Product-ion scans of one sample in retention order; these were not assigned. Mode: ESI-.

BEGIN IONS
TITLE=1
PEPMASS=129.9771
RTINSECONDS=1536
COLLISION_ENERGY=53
61.988 100
END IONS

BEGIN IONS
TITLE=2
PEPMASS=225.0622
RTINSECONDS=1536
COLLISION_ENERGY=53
59.014 28
61.988 100
73.966 18
78.990 17
87.926 44
104.930 64
120.051 16
121.913 16
END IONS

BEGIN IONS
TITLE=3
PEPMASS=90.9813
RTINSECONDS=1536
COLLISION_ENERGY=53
54.193 84
55.783 91
56.598 100
56.858 82
59.710 98
72.099 94
END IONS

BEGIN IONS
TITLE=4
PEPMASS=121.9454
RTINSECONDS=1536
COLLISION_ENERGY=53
61.988 100
71.946 6
94.031 15
END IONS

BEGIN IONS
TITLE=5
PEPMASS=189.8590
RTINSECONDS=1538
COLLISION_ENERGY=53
61.988 100
143.866 60
161.877 40
189.859 7
END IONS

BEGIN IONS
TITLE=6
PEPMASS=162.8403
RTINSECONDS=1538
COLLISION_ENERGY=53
61.988 15
71.056 2
79.949 2
151.849 2
162.840 100
END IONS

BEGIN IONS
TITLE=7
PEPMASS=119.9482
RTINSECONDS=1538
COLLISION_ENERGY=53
61.988 100
END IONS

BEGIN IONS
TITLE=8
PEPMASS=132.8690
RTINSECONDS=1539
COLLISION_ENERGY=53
64.971 10
68.996 83
91.990 11
108.123 11
112.987 11
115.005 21
132.869 100
END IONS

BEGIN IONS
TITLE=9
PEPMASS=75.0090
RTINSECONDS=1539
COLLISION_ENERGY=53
53.485 8
56.934 8
75.009 100
END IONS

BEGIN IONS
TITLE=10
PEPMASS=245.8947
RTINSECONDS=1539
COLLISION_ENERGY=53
61.988 100
END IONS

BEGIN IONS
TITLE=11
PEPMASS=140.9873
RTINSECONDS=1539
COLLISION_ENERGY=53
58.426 88
81.808 93
110.072 95
124.368 100
END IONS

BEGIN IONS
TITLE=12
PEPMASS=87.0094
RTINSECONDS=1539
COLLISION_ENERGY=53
59.575 68
63.128 64
76.215 71
82.532 91
87.010 100
END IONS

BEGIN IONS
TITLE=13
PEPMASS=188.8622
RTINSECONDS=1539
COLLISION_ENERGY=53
61.988 100
62.985 5
76.925 6
83.871 7
91.993 8
124.892 19
135.914 6
142.870 24
160.880 19
END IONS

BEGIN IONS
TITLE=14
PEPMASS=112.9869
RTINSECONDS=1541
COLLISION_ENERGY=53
68.996 100
112.987 3
END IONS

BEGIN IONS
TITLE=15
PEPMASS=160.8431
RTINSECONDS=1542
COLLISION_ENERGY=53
54.295 2
59.014 2
59.868 2
121.133 2
160.843 100
END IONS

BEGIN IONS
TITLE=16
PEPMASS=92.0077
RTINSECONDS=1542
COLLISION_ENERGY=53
59.144 100
59.754 93
END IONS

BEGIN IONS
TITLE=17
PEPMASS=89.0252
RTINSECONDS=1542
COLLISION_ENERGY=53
66.964 2
71.014 3
84.024 2
89.025 100
END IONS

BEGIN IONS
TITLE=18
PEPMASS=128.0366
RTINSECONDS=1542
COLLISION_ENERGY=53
50.745 13
55.053 12
55.124 11
67.821 14
86.728 16
91.992 30
123.338 15
128.037 100
END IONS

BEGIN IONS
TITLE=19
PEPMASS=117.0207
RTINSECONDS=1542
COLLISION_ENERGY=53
73.030 100
99.927 39
112.085 20
117.021 26
END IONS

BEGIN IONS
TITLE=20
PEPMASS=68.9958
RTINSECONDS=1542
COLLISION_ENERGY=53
50.482 80
50.855 78
51.929 94
53.422 88
55.177 100
END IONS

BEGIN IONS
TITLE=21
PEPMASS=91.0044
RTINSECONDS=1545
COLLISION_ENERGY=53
50.281 89
51.169 76
66.239 100
END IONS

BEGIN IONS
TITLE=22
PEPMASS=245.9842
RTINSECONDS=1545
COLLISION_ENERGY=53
61.988 100
END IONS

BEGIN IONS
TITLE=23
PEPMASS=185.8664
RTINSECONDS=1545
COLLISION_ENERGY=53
57.976 7
61.988 100
91.993 5
139.874 60
157.885 42
165.998 5
END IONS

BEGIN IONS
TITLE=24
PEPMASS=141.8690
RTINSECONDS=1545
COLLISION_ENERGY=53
69.474 53
71.463 50
72.608 51
75.655 51
79.475 52
91.991 100
END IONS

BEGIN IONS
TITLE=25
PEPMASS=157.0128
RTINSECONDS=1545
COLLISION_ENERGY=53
59.695 30
68.402 30
71.467 29
75.802 31
89.025 100
126.057 30
126.777 29
144.722 34
149.692 33
END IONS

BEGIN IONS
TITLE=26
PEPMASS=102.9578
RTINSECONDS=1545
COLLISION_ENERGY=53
56.452 58
62.052 67
74.066 56
76.180 58
80.693 59
91.548 62
91.991 100
END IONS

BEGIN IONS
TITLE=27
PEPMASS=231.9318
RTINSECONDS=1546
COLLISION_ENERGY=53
57.976 5
61.988 100
91.993 10
97.899 5
99.927 9
END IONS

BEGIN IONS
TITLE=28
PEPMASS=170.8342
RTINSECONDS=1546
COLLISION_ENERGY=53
62.940 22
121.073 31
126.883 100
158.018 23
170.836 50
END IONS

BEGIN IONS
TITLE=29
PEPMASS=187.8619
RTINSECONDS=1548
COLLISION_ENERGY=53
61.988 100
141.869 68
159.880 45
187.862 7
END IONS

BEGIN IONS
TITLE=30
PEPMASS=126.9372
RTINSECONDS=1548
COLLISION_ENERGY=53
71.269 8
82.947 100
91.991 25
END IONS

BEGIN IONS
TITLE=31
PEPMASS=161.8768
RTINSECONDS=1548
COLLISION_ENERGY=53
61.988 13
84.878 12
143.866 100
161.877 69
END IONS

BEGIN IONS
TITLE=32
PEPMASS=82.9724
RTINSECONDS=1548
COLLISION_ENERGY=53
50.130 94
52.052 89
57.279 93
58.758 100
END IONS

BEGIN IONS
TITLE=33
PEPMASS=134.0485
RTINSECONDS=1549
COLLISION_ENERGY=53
50.442 20
61.468 20
64.679 24
78.589 23
78.775 26
93.899 27
103.640 29
107.038 30
134.049 100
END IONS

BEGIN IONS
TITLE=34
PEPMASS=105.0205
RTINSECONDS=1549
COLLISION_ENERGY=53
59.014 100
59.667 11
68.151 9
68.354 8
77.017 10
88.160 10
98.580 9
END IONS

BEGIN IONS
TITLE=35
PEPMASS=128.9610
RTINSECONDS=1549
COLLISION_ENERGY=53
51.214 13
60.100 13
61.493 13
84.944 100
86.754 18
91.990 15
94.821 15
END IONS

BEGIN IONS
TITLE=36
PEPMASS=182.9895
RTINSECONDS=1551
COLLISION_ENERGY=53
68.996 100
112.987 26
END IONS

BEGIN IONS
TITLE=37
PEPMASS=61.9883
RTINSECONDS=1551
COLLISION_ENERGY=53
61.988 100
END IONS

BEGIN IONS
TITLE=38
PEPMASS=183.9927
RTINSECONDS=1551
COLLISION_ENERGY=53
57.976 14
68.996 100
69.999 39
113.990 21
145.867 6
178.024 6
END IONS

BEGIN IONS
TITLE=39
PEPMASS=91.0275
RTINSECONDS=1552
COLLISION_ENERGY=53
50.787 86
53.926 99
56.760 78
70.385 87
85.027 100
END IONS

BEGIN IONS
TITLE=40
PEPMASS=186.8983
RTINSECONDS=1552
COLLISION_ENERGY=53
54.030 3
61.988 100
76.038 4
91.992 5
98.897 4
122.896 37
186.899 7
END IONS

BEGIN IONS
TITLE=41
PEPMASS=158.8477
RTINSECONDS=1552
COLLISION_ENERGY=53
63.568 22
73.116 20
82.765 21
88.416 23
91.990 23
112.499 21
112.791 20
158.848 100
END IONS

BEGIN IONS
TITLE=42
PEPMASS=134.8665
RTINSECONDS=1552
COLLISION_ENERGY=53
65.015 48
66.010 17
89.025 37
91.991 23
92.026 69
134.867 100
END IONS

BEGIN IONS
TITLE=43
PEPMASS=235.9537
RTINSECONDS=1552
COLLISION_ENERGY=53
61.988 100
70.990 5
79.021 6
141.832 6
END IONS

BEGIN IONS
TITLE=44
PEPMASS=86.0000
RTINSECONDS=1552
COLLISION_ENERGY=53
51.047 18
57.911 17
69.933 18
86.000 100
END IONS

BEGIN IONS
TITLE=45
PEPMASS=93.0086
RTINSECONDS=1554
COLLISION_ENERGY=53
50.951 43
65.015 56
77.992 51
93.011 100
END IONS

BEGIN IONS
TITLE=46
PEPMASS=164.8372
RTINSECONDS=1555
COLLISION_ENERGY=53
54.238 5
58.185 4
58.413 6
72.139 5
78.960 7
124.289 6
131.028 6
164.837 100
END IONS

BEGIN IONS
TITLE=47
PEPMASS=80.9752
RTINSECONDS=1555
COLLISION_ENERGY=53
63.557 100
END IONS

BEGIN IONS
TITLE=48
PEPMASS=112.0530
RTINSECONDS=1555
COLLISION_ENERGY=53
51.382 6
56.490 6
56.647 6
65.556 5
66.057 6
78.306 7
112.053 100
END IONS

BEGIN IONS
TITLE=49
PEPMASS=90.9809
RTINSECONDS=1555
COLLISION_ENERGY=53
65.997 93
82.199 100
END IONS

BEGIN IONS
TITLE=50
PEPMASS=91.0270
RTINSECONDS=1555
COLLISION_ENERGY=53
66.911 100
77.317 92
79.617 98
END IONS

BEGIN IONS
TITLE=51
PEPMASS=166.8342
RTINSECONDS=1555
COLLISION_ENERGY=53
51.438 36
53.600 27
68.996 100
70.263 30
72.766 29
73.914 31
75.344 32
76.726 31
91.698 34
166.834 43
END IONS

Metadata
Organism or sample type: Mus musculus
Acquired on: Thermo Q Exactive Orbitrap
Preparation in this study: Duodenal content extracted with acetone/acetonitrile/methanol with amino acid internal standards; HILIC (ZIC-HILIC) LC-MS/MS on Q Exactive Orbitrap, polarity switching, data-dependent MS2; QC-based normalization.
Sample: treatment: vehicle (saline); material: duodenum intestinal content; time: 4 h after injection; treatment group: Vehicle; sample source: Intestinal content
Study: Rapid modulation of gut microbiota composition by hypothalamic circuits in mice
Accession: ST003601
